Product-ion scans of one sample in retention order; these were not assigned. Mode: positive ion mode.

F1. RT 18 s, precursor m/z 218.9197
m/z|rel_int
62.9821|3
80.9481|3
82.9450|100
86.9930|2
90.9767|28
148.0604|3
159.0505|16
177.0610|9

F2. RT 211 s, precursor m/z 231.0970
m/z|rel_int
54.0763|5
62.9572|6
62.9821|23
72.0809|22
147.0563|6
177.8683|6
192.9102|7
207.1817|7
208.1877|14
218.2683|7
222.1852|36
222.2036|6
231.0970|100

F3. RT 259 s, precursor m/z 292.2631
m/z|rel_int
84.0808|28
292.2632|100

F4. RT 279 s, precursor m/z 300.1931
m/z|rel_int
70.8798|5
79.0541|12
80.0622|9
158.9797|13
162.2119|6
207.1544|7
300.1936|100

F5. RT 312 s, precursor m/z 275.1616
m/z|rel_int
70.0653|6
85.9385|5
97.0715|5
105.0699|6
135.9198|5
169.9181|7
275.1616|100

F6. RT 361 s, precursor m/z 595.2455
m/z|rel_int
56.9653|8
84.9600|14
98.9753|14
116.9856|7
124.9911|9
131.0018|7
143.0013|25
144.9809|14
158.9968|7
161.0119|22
162.9909|15
173.0120|7
182.9964|26
191.9806|6
201.0072|37
209.0729|6
240.9681|10
246.9580|13
264.9689|53
282.9794|100
295.1958|10
300.9901|35
313.2050|69
331.2151|30
357.0160|15
369.2323|9
375.0269|8
595.2469|85

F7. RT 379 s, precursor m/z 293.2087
m/z|rel_int
55.0183|6
69.0703|7
71.0858|6
74.9836|4
81.0699|13
91.0545|6
93.0700|8
95.0856|8
97.0649|10
107.0853|7
109.1009|7
112.9199|5
124.1306|5
133.1012|7
135.1170|7
142.1321|6
151.1117|15
184.1193|5
275.2013|10
293.2089|100

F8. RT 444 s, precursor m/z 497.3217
m/z|rel_int
72.0808|2
81.0700|3
95.0381|2
109.1013|2
121.0997|2
142.9384|60
166.0857|4
285.1664|2
353.8153|2
387.8995|2
437.3163|9
482.1547|2
497.3216|100

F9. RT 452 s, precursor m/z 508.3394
m/z|rel_int
83.0857|4
107.8672|4
129.0730|4
136.0177|4
136.0279|4
236.1034|12
247.0879|4
335.7836|5
375.2451|4
476.3149|8
490.3292|11
508.3387|100

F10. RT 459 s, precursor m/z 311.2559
m/z|rel_int
57.0703|9
69.0701|14
83.0858|7
86.0125|5
93.0702|7
95.0855|11
97.1008|8
109.1015|12
121.1013|7
135.1168|6
179.7982|6
311.2538|100

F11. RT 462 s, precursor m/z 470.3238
m/z|rel_int
62.9820|13
69.0703|7
319.2660|7
438.2991|33
452.3291|6
470.3239|100

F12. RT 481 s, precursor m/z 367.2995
m/z|rel_int
55.0549|10
67.0546|13
81.0700|29
91.0543|13
93.0698|15
95.0855|22
97.1012|8
105.0697|15
107.0855|11
109.1011|10
117.0699|9
119.0856|11
121.1010|14
129.0699|11
131.0855|23
133.1011|10
135.1167|9
143.0854|12
145.1010|21
147.1170|8
155.0858|10
157.1014|12
159.1166|12
171.1164|12
185.1324|9
339.3044|13
349.2884|22
367.3022|100

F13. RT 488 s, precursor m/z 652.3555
m/z|rel_int
52.9976|2
59.9824|2
62.0024|2
124.9373|18
198.9741|98
204.1746|3
216.9849|100
277.6937|3
292.9642|2
505.3502|3

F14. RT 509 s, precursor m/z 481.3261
m/z|rel_int
57.0702|1
62.9821|1
453.3309|14
463.3151|18
481.3238|100

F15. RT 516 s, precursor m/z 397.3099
m/z|rel_int
69.0702|34
81.0701|60
93.0697|33
95.0854|100
107.0854|51
109.1011|74
119.0853|25
121.1010|53
123.1167|51
133.1013|38
135.1166|43
137.1319|30
147.1164|30
149.1326|46
151.1480|30
159.1168|22
161.1319|23
163.1482|44
173.1324|28
177.0908|40
177.1637|42
179.1068|23
201.1634|22
203.1059|28
203.1791|28
205.1954|47
217.1225|26
219.2103|24

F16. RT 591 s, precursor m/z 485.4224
m/z|rel_int
51.0450|3
58.9890|3
163.1358|4
174.1278|3
176.1429|6
188.1427|6
202.1593|11
216.1759|4
224.7440|3
230.1909|26
232.2064|9
244.2056|10
246.0153|3
258.2214|89
414.3370|4
428.3494|6
442.3689|14
456.3822|35
462.1159|3
485.4217|100

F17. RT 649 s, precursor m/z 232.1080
m/z|rel_int
83.0605|28
105.8597|3
107.0604|3
110.0713|100
135.0436|6
148.0870|10
150.0661|61
232.1062|64

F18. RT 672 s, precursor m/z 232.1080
m/z|rel_int
66.9468|3
69.0450|3
79.9823|3
83.0603|21
107.0605|7
110.0712|100
135.0438|4
148.0868|11
150.0662|48
211.7674|4
232.1064|51

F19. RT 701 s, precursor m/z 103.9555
m/z|rel_int
60.0812|2
62.9294|100
103.9558|2

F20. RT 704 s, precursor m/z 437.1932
m/z|rel_int
52.0073|4
62.0183|4
164.9200|14
437.1885|100

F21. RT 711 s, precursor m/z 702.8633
m/z|rel_int
90.9766|52
152.0226|1
158.9640|57
226.9513|100
227.9673|1
294.9394|4
336.9751|1
362.9256|14
430.9124|2
459.7954|1

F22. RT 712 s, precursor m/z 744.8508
m/z|rel_int
54.0089|2
64.9777|47
90.9766|4
115.0507|2
158.9643|4
200.9521|100
226.9510|4
336.9268|25
404.9132|5
488.9862|3
491.5635|3

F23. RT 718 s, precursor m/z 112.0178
m/z|rel_int
70.9421|100
79.9968|2
88.0043|3
88.9524|66
89.0020|57
95.0604|1
97.0095|1
98.0073|24
106.9629|18

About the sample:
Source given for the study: environmental samples
Instrument: Q Exactive
Method: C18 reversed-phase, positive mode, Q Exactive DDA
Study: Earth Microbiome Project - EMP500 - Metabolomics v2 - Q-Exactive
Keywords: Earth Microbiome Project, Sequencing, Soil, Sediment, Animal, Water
